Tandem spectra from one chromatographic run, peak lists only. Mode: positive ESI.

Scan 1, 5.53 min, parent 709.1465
abundant (20-100%): m/z 136.077; 169.135; 339.208; 541.282
less abundant (5-20%): m/z 70.067; 86.099; 101.073; 104.051; 120.083; 137.081; 181.100; 183.150; 197.130; 211.148; 230.113; 231.173; 292.134; 340.208; 342.189; 347.173; 410.251; 470.252; 557.318; 651.867; 660.360; 672.835; 688.357; 689.365

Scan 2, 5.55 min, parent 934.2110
abundant (20-100%): m/z 86.098; 136.077; 169.135; 183.152; 197.131; 211.146; 231.173; 258.112; 292.133; 310.217; 339.207; 410.247; 421.177; 441.314; 470.249; 539.302; 541.288; 603.334; 615.880; 667.853; 668.353; 688.359; 730.961; 731.463; 801.441; 802.446; 914.529; 915.531

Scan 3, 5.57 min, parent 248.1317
abundant (20-100%): m/z 204.068; 205.074; 233.107
less abundant (5-20%): m/z 174.095; 176.072; 202.089; 219.092; 220.098
low abundance (0-5%): m/z 120.083; 127.042; 234.112; 248.130

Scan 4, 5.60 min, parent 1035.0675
abundant (20-100%): m/z 227.104; 326.175; 365.222; 383.235; 411.229; 412.230; 455.269; 475.231; 574.293; 575.297; 583.332; 638.359
less abundant (5-20%): m/z 136.078; 199.110; 217.135; 245.131; 249.132; 312.159; 337.228; 340.166; 384.233; 453.259; 476.230; 584.341; 776.434; 818.424; 908.510; 1032.627

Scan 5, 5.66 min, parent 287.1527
abundant (20-100%): m/z 113.061; 135.046; 201.057
less abundant (5-20%): m/z 114.064; 115.051; 143.052; 159.049; 171.049

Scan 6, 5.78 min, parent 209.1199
abundant (20-100%): m/z 125.061; 153.057; 168.080
less abundant (5-20%): m/z 91.055; 93.036; 110.038; 119.051; 131.051; 133.067; 147.046; 151.078; 154.058; 179.074; 194.095
low abundance (0-5%): m/z 103.055; 111.046; 115.056; 138.034; 163.077

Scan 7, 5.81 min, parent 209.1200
abundant (20-100%): m/z 125.061; 153.057; 168.080
less abundant (5-20%): m/z 91.056; 93.035; 103.056; 110.038; 119.051; 131.051; 133.066; 138.033; 147.046; 151.077; 154.060; 179.072; 194.096
low abundance (0-5%): m/z 95.015; 105.071; 108.022; 111.045; 115.056; 123.045; 123.082; 134.074; 136.054; 161.061; 163.078; 169.085

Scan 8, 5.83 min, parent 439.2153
abundant (20-100%): m/z 184.076; 231.103
less abundant (5-20%): m/z 86.099; 104.109; 125.003; 185.080; 232.105; 257.212
low abundance (0-5%): m/z 249.112; 258.113

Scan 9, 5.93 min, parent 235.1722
abundant (20-100%): m/z 109.103; 125.098; 137.098; 151.113
less abundant (5-20%): m/z 107.088; 179.111; 190.090
low abundance (0-5%): m/z 69.036; 91.055; 93.072; 95.051; 105.071; 109.067; 119.063; 119.087; 123.114; 126.098; 134.098; 135.040; 138.102; 148.078; 152.116; 162.093; 178.123

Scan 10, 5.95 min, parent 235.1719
abundant (20-100%): m/z 109.104; 137.097; 151.113
less abundant (5-20%): m/z 107.088; 119.085; 125.096; 134.100; 138.099; 148.074; 162.092; 179.109; 190.090
low abundance (0-5%): m/z 67.056; 91.056; 95.086; 151.087

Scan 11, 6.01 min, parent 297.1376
abundant (20-100%): m/z 133.067
less abundant (5-20%): m/z 105.072; 134.071; 163.039
low abundance (0-5%): m/z 83.052; 107.085; 119.060

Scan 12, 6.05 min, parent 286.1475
abundant (20-100%): m/z 135.046; 143.051; 201.057
less abundant (5-20%): m/z 115.055; 171.046; 173.063; 202.063; 286.146
low abundance (0-5%): m/z 145.070; 151.101; 159.049; 268.268

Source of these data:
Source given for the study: food metagenome
Mass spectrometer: maXis
Preparation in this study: Standard ethanol extraction; C18 reversed-phase UHPLC on a Bruker maXis Impact, positive-mode LC-MS/MS.
Material: Philadelphia cream cheese
Method: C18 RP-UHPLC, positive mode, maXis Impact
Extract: ethanol
Title: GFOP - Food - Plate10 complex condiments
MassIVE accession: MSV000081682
